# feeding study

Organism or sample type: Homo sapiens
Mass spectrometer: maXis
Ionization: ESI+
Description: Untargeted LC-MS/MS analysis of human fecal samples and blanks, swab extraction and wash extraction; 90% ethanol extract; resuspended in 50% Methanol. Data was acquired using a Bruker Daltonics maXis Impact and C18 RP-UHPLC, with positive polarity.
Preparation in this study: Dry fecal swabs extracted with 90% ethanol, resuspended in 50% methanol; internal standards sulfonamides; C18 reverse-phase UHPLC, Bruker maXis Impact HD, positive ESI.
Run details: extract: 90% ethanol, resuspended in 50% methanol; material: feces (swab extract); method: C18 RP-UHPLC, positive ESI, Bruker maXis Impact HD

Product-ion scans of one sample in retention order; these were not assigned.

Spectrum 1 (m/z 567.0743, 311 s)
73.026 25
80.052 17
87.041 17
89.057 76
90.060 4
102.064 37
111.069 4
115.071 3
117.086 4
124.076 36
131.065 6
133.081 100
134.084 6
144.072 3
146.088 14
155.093 8
159.096 3
168.100 3
175.089 3
177.106 37
178.108 3
221.130 6

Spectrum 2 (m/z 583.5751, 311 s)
73.026 19
80.052 15
87.041 14
89.057 76
102.064 33
124.076 34
131.065 7
133.081 100
134.084 5
144.071 15
146.088 17
155.093 7
166.083 8
168.100 5
177.105 46
221.130 10
349.169 5
393.194 6
437.220 7
481.243 7
525.267 6
569.292 6

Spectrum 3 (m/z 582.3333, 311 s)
73.026 19
80.052 13
87.041 14
89.057 74
102.064 36
124.076 35
131.065 7
133.081 100
134.084 7
144.071 13
146.088 17
155.093 8
166.083 7
168.100 6
177.105 44
221.130 10
349.170 4
393.195 6
437.219 6
481.243 6
525.269 6
569.294 5

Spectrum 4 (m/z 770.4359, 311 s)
73.026 7
80.052 9
87.041 12
89.057 54
102.064 22
113.055 4
117.087 7
124.076 29
131.065 7
133.081 100
134.084 6
144.071 9
146.088 16
155.093 15
166.083 9
168.100 4
175.090 6
177.105 47
178.110 4
188.096 6
199.118 5
221.129 11

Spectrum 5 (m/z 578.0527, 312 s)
73.023 22
80.048 19
87.037 16
89.052 71
90.056 3
102.059 37
111.063 4
113.050 3
115.066 4
117.081 4
124.070 36
131.058 6
133.074 100
134.077 7
144.065 4
146.081 13
155.086 8
168.093 4
175.082 4
177.097 35
178.100 4
221.120 7

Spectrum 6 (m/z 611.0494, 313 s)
73.020 21
80.045 17
87.034 17
89.049 75
90.053 4
102.056 38
111.060 4
115.062 3
117.077 5
124.066 37
131.055 6
133.070 100
134.073 6
144.060 4
146.076 15
155.081 10
166.070 3
168.087 4
175.075 4
177.091 37
178.094 3
221.113 6

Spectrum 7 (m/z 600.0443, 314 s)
73.020 19
80.045 18
87.034 18
89.049 76
90.053 4
102.056 37
111.059 4
115.062 3
117.077 4
124.066 40
131.055 7
133.070 100
134.073 7
144.060 4
146.076 14
155.081 9
166.071 3
168.087 4
175.075 4
177.091 39
178.094 3
221.113 6

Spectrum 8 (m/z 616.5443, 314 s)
73.020 20
80.045 15
87.034 16
89.049 80
102.056 38
117.077 5
124.066 34
131.055 7
133.070 100
134.073 6
144.060 12
146.077 17
155.081 8
166.070 7
168.087 6
175.075 5
177.091 42
221.112 9
393.164 4
437.184 5
481.207 4
525.226 4

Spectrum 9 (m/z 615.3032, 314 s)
73.020 17
80.045 15
87.034 14
89.050 74
102.056 35
117.077 5
124.066 37
131.054 7
133.070 100
134.074 7
144.060 11
146.076 21
155.080 9
166.070 8
168.086 6
175.075 5
177.091 44
178.094 5
221.112 10
393.163 5
481.206 5
613.270 5

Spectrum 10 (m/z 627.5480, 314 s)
73.020 16
80.045 14
87.034 15
89.049 72
102.056 34
113.046 4
117.077 5
124.066 35
131.055 7
133.070 100
134.073 5
144.060 12
146.077 16
155.081 8
166.070 7
168.087 6
175.075 4
177.091 42
221.112 10
393.163 4
437.185 4
481.205 4

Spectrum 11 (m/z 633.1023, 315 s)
73.025 18
80.051 16
87.040 15
89.055 72
90.059 3
102.062 37
111.067 4
113.054 3
115.070 3
117.085 5
124.074 36
131.063 6
133.079 100
134.083 6
144.069 3
146.086 17
155.091 11
168.098 4
175.087 4
177.103 39
178.106 3
221.127 6

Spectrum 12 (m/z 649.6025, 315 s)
73.025 14
80.051 13
87.040 14
89.055 65
102.062 31
117.085 6
124.074 32
131.063 7
133.079 100
134.083 6
144.069 13
146.086 17
155.091 10
166.081 8
168.098 7
175.087 4
177.103 44
188.093 4
221.127 10
437.214 5
481.237 4
525.261 4

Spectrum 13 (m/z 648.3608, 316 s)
73.025 13
80.051 12
87.040 14
89.055 67
102.062 32
117.085 5
124.074 34
131.063 6
133.079 100
134.082 7
144.070 13
146.086 19
155.091 11
166.081 7
168.098 7
175.087 5
177.103 46
178.107 4
221.127 10
393.189 5
437.214 4
481.238 5

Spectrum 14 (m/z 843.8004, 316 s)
73.025 6
80.051 5
87.040 12
89.055 52
102.062 22
117.085 6
124.074 26
131.063 7
133.079 100
134.082 5
144.070 7
146.087 17
155.091 15
159.093 4
166.081 7
168.099 6
175.088 7
177.103 53
188.094 5
199.115 5
221.127 11
265.151 4

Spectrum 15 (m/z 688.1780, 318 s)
73.030 15
80.056 14
87.046 16
89.061 66
90.065 3
102.069 34
111.075 3
113.061 4
117.093 6
124.082 38
131.072 7
133.088 100
134.091 7
146.096 18
155.101 13
159.104 3
168.109 5
175.099 5
177.115 41
178.118 4
199.128 3
221.141 7

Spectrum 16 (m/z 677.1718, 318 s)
73.030 15
80.056 14
87.046 15
89.061 66
90.065 4
102.069 37
111.075 4
113.061 3
117.093 6
124.082 40
131.072 7
133.088 100
134.091 6
146.096 19
155.101 13
159.104 3
168.109 5
175.099 5
177.115 41
178.118 4
199.128 3
221.141 7

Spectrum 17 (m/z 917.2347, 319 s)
73.030 4
80.056 6
87.046 15
89.061 48
102.069 20
113.061 5
117.093 8
124.082 25
131.072 9
133.088 100
134.091 7
144.079 4
146.096 19
155.101 15
166.092 4
168.110 9
175.098 8
177.115 53
178.118 4
199.128 8
221.141 15
265.168 5

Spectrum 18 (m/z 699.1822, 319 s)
73.030 14
80.056 12
87.046 14
89.061 60
90.065 3
102.069 34
111.075 4
113.061 4
117.093 6
124.082 38
131.072 7
133.088 100
134.091 7
146.096 19
155.101 13
159.104 3
168.109 6
175.099 5
177.115 41
178.118 4
199.128 4
221.141 8

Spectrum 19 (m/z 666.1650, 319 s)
73.030 15
80.056 14
87.046 15
89.061 64
90.065 3
102.069 36
111.075 4
113.061 3
115.077 4
117.093 5
124.082 39
131.072 7
133.088 100
134.091 7
146.096 17
155.101 12
168.110 5
175.098 4
177.114 42
178.119 3
199.126 4
221.141 6

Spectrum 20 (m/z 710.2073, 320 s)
73.031 14
80.058 14
87.047 16
89.063 63
90.066 3
102.071 35
111.077 3
113.064 4
115.079 3
117.095 6
124.085 37
131.075 7
133.091 100
134.094 7
146.099 19
155.105 13
168.113 6
175.103 6
177.118 42
178.122 4
199.132 3
221.146 7

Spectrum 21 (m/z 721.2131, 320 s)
73.031 12
80.058 11
87.047 14
89.063 57
90.067 3
102.071 32
111.077 3
113.064 4
117.095 6
124.085 37
131.075 7
133.091 100
134.094 7
146.099 20
155.105 14
159.107 3
168.113 6
175.103 6
177.118 43
178.122 4
199.132 4
221.146 8

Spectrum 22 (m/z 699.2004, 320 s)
73.031 13
80.058 14
87.048 14
89.063 60
90.066 3
102.071 38
111.077 3
113.064 4
115.079 3
117.095 6
124.085 41
131.075 7
133.091 100
134.094 7
146.099 19
155.105 13
168.113 5
175.103 5
177.118 40
178.122 4
199.132 3
221.147 7

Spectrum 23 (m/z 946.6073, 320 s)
73.032 4
80.058 6
87.048 13
89.063 49
102.071 20
113.064 5
117.095 8
124.085 27
131.075 9
133.091 100
134.094 7
146.099 20
155.104 15
159.107 4
168.113 9
175.103 9
177.119 53
178.122 4
199.132 8
219.131 4
221.146 14
265.175 4

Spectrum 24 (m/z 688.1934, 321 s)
73.031 14
80.057 12
87.048 15
89.063 55
90.066 3
102.071 36
111.077 4
113.063 4
115.079 4
117.095 6
124.085 35
131.075 6
133.091 100
134.094 7
146.099 19
155.105 12
168.113 6
175.103 5
177.118 39
178.122 4
199.134 3
221.146 6

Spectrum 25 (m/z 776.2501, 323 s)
73.032 10
80.058 11
87.048 15
89.063 56
102.072 30
111.077 3
113.064 4
115.080 3
117.096 7
124.085 36
131.075 8
133.091 100
134.094 6
146.099 21
155.105 15
159.108 3
168.113 7
175.103 6
177.119 43
178.122 4
199.133 5
221.147 9

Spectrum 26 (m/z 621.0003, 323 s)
73.032 21
80.058 18
87.048 16
89.063 71
90.067 4
102.072 42
111.077 4
113.064 3
115.080 3
117.095 5
124.085 41
131.075 6
133.091 100
134.095 6
146.099 17
155.105 11
159.107 3
168.113 4
175.103 4
177.119 36
178.122 3
221.147 5

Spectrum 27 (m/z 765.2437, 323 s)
73.032 10
80.058 11
87.048 15
89.063 55
90.066 3
102.071 33
111.077 3
113.064 5
117.095 7
124.085 37
131.075 7
133.091 100
134.094 7
146.099 20
155.105 15
159.107 3
168.113 7
175.103 6
177.119 44
178.122 3
199.133 5
221.147 9

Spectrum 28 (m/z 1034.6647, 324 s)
80.058 4
87.048 14
89.063 47
102.072 15
113.064 6
117.095 9
124.085 23
131.075 10
133.091 100
134.094 7
146.099 18
155.105 14
159.108 5
168.113 9
175.103 10
177.119 54
178.122 4
190.127 5
199.133 8
219.131 4
221.147 16
265.175 6

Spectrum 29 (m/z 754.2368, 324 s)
73.032 10
80.058 11
87.047 16
89.063 57
90.067 3
102.071 31
111.077 3
113.064 4
117.095 7
124.085 38
131.076 8
133.091 100
134.094 6
146.099 20
155.105 14
159.107 3
168.113 6
175.103 6
177.119 40
178.122 4
199.132 3
221.146 7

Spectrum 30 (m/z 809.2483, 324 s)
73.030 10
80.056 9
87.045 15
89.061 56
102.069 29
113.061 4
115.077 3
117.092 7
124.082 36
131.072 7
133.087 100
134.090 7
146.095 21
155.100 15
159.103 4
168.108 7
175.098 7
177.114 45
178.117 4
199.127 5
221.140 10
265.167 3

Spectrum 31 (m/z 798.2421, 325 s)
73.030 9
80.056 10
87.045 13
89.061 54
102.069 31
111.074 3
113.061 5
115.076 3
117.092 8
124.082 38
131.071 8
133.087 100
134.091 6
146.095 22
155.101 16
159.103 4
168.109 8
175.098 7
177.114 44
178.117 4
199.127 5
221.140 10

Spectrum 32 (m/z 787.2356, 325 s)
73.030 9
80.056 10
87.045 14
89.061 55
102.069 31
111.074 3
113.061 5
115.076 3
117.092 6
124.082 37
131.071 8
133.087 100
134.090 6
146.095 22
155.100 16
159.103 3
168.108 7
175.098 7
177.114 45
178.117 4
199.127 5
221.140 9

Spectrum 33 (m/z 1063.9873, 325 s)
80.055 4
87.045 13
89.061 47
102.069 15
113.061 6
117.092 7
124.082 21
131.071 10
133.087 100
134.090 7
146.095 17
155.101 12
159.103 5
168.108 9
175.098 11
177.114 54
178.117 4
199.127 7
219.124 4
221.140 17
243.154 4
265.167 5

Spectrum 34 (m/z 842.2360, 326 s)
73.027 9
80.053 8
87.042 14
89.057 52
102.065 27
113.056 5
115.072 3
117.088 8
124.077 35
131.067 8
133.082 100
134.086 7
146.090 22
155.094 15
159.097 4
168.102 8
175.091 7
177.107 47
178.110 4
190.114 3
199.119 6
221.132 11

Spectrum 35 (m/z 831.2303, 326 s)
73.027 8
80.053 9
87.042 14
89.057 52
102.065 29
113.056 5
115.072 3
117.088 8
124.077 37
131.066 9
133.082 100
134.085 6
146.090 22
155.094 15
159.097 4
168.102 9
175.091 7
177.107 48
178.110 4
199.120 6
221.132 11
265.157 4

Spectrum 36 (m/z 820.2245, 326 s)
73.027 8
80.053 11
87.042 15
89.057 54
102.065 30
111.069 3
113.056 5
115.072 3
117.087 7
124.077 37
131.066 9
133.082 100
134.085 7
146.090 22
155.094 14
159.097 4
168.102 9
175.091 7
177.107 47
178.110 4
199.120 5
221.131 10

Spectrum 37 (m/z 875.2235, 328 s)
73.024 8
80.050 8
87.039 14
89.054 53
102.061 24
113.053 5
117.084 8
124.073 33
131.062 9
133.077 100
134.081 7
146.084 22
155.089 14
159.091 4
168.096 9
175.085 8
177.101 47
178.104 4
190.108 4
199.112 6
221.124 12
265.148 4

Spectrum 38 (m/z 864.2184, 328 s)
73.024 8
80.050 9
87.039 14
89.054 53
102.061 26
113.052 5
117.084 8
124.073 34
131.062 9
133.077 100
134.081 7
146.084 22
155.089 15
159.091 4
168.096 8
175.085 8
177.101 46
178.104 4
190.108 4
199.112 6
221.124 12
265.147 3

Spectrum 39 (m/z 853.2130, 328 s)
73.024 8
80.050 9
87.039 15
89.054 53
102.061 29
113.052 5
117.083 8
124.073 34
131.062 9
133.077 100
134.081 6
146.084 23
155.089 14
159.091 4
168.096 8
175.085 7
177.101 47
178.104 4
190.108 3
199.112 6
221.124 10
265.148 3

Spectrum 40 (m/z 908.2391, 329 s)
73.024 7
80.049 7
87.038 15
89.054 51
102.061 24
113.052 5
117.083 8
124.072 32
131.061 9
133.077 100
134.080 7
146.084 23
155.088 14
159.091 4
168.096 10
175.084 8
177.100 50
178.103 4
190.107 4
199.112 7
221.124 13
265.147 4

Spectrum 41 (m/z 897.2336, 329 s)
73.024 7
80.049 9
87.038 14
89.054 50
102.061 25
113.052 5
117.083 8
124.072 33
131.061 9
133.077 100
134.080 7
146.084 22
155.089 15
159.091 4
168.096 10
175.085 9
177.100 49
178.104 4
190.107 4
199.112 6
221.123 13
265.147 4

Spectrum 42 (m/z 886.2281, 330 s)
73.024 6
80.049 8
87.038 13
89.054 50
102.061 26
113.052 5
117.083 8
124.072 33
131.062 9
133.077 100
134.081 6
146.084 22
155.089 14
159.091 4
168.095 10
175.084 8
177.100 48
178.104 3
190.107 4
199.111 5
221.123 11
265.146 3

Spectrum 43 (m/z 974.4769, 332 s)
73.020 6
80.046 6
87.034 16
89.050 53
102.056 21
113.046 6
117.077 9
124.066 28
131.055 11
133.070 100
134.074 6
146.077 21
155.081 13
159.083 5
166.071 5
168.087 10
175.076 9
177.091 52
190.098 5
199.102 6
221.113 15
265.134 5

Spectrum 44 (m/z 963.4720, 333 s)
73.020 6
80.046 7
87.034 16
89.050 51
102.056 21
113.047 6
117.078 10
124.066 32
131.055 9
133.070 100
134.074 7
144.060 5
146.077 23
155.081 14
159.083 5
168.087 11
175.076 9
177.092 54
190.098 5
199.102 6
221.113 15
265.134 5

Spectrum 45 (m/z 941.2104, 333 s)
73.020 5
80.046 7
87.034 14
89.049 47
102.056 21
113.047 5
117.077 8
124.066 30
131.055 8
133.070 100
134.074 6
144.060 5
146.077 20
155.081 15
166.070 5
168.088 10
175.076 8
177.092 51
190.098 5
199.102 6
221.113 14
265.134 5

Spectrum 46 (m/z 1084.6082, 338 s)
87.041 12
89.056 61
102.063 11
113.054 6
117.086 13
124.075 18
131.064 10
133.080 100
134.083 9
144.071 24
146.088 11
155.093 8
166.083 20
168.100 6
175.089 9
177.105 54
178.108 8
188.096 18
210.107 12
221.129 18
232.120 10
254.132 9

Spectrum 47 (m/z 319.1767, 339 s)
84.078 3
107.082 5
119.080 4
123.076 4
135.075 6
137.090 13
149.089 14
151.070 4
165.084 100
166.086 8
175.103 8
177.084 10
189.084 12
191.099 11
199.103 3
203.099 38
204.102 6
205.113 6
217.114 5
268.139 4
283.158 9
301.167 6

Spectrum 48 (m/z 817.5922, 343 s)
89.061 5
102.068 2
124.082 3
133.088 8
144.078 2
146.096 2
166.092 2
177.114 4
188.106 1
213.166 2
221.142 1
245.156 3
319.246 2
337.257 5
338.261 1
355.268 100
356.271 28
357.275 4
373.278 53
374.281 16
375.285 2
391.290 2

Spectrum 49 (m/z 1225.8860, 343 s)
89.061 9
131.071 3
133.088 21
144.076 2
166.091 4
177.113 11
188.104 2
221.142 4
232.130 2
303.174 5
355.267 61
356.271 14
373.278 100
374.283 25
375.283 6
391.284 5
437.299 4
799.584 8
800.591 3
817.588 18
818.591 9
819.605 4

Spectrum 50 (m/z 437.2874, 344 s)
95.083 7
97.099 12
109.097 5
125.092 11
138.124 6
171.099 4
181.077 6
204.168 79
205.173 11
210.141 7
258.177 8
267.198 65
268.201 12
275.204 12
276.187 100
277.190 21
321.207 19
322.212 5
339.216 49
340.225 7
374.260 6
437.288 19

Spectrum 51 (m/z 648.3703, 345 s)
73.027 16
80.052 13
87.042 17
89.057 65
102.065 30
113.056 6
124.077 41
131.066 6
133.082 100
134.085 7
144.073 22
146.089 25
155.094 8
166.084 20
168.102 9
175.089 6
177.107 53
188.097 11
210.109 6
221.132 12
569.298 6
613.321 5

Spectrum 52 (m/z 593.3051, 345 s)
73.025 9
80.051 5
87.040 5
89.056 24
102.062 13
115.069 2
124.073 18
133.079 28
144.070 4
146.086 6
166.080 5
168.099 3
177.103 13
180.093 100
181.096 11
221.127 3
303.155 55
304.159 10
343.149 15
344.155 10
468.225 10
469.229 3

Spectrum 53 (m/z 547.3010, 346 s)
73.025 13
80.051 8
87.040 9
89.055 29
102.063 18
124.072 22
133.080 39
134.089 15
144.070 5
146.087 6
166.080 4
177.104 19
180.093 100
181.096 12
243.136 6
257.152 23
258.153 5
297.146 20
298.152 12
303.155 24
304.159 4
422.223 14

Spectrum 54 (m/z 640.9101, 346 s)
73.025 27
80.051 17
87.040 19
89.056 77
102.063 41
111.068 4
113.054 5
117.085 6
124.074 44
131.063 8
133.079 100
134.083 6
144.070 11
146.086 21
155.092 9
159.093 5
166.081 8
168.099 6
175.088 5
177.103 48
188.094 4
221.128 11

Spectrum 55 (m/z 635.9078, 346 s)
73.026 22
80.051 14
87.040 15
89.056 70
101.055 6
102.063 40
117.085 6
124.074 41
131.064 6
133.079 100
134.083 5
144.070 14
146.086 18
155.091 8
166.081 11
168.099 6
177.104 51
178.106 4
188.094 6
190.111 4
221.128 10
301.140 6

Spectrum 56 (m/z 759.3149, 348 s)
73.027 11
80.053 9
87.042 17
89.058 59
102.065 28
113.057 6
115.073 5
117.088 7
124.078 39
131.068 9
133.083 100
134.086 6
144.074 13
146.090 24
155.096 10
166.086 15
168.103 9
175.092 6
177.108 52
188.099 9
210.112 7
221.133 15

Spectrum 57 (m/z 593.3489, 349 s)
73.031 3
80.057 2
87.047 2
89.062 7
102.070 4
124.081 9
133.089 9
146.097 2
164.075 2
166.092 1
177.117 3
180.106 100
181.110 12
303.178 59
304.181 12
305.184 1
343.174 13
344.181 9
345.185 2
468.261 11
469.264 3

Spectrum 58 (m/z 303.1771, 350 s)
79.055 4
80.052 4
81.061 3
95.088 3
96.083 3
97.068 6
109.108 4
111.085 4
119.089 4
120.084 5
121.091 11
124.078 38
134.098 3
137.098 6
138.094 11
151.114 3
161.139 3
162.095 4
165.094 6
180.107 100
181.110 10
240.236 4

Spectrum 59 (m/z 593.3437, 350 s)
73.030 1
89.062 3
102.069 1
124.079 8
133.088 3
164.074 2
166.090 1
177.115 2
180.105 100
181.108 12
303.176 52
304.178 10
305.181 1
343.171 12
344.178 9
345.182 2
468.258 8
469.261 2

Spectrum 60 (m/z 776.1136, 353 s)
73.027 14
80.053 11
87.042 16
89.058 62
102.065 28
115.073 12
117.088 10
124.078 37
131.067 11
133.082 100
134.086 6
144.074 23
146.090 31
155.096 9
166.085 32
168.102 12
177.108 57
188.098 16
210.111 12
221.134 16
232.124 8
254.135 7
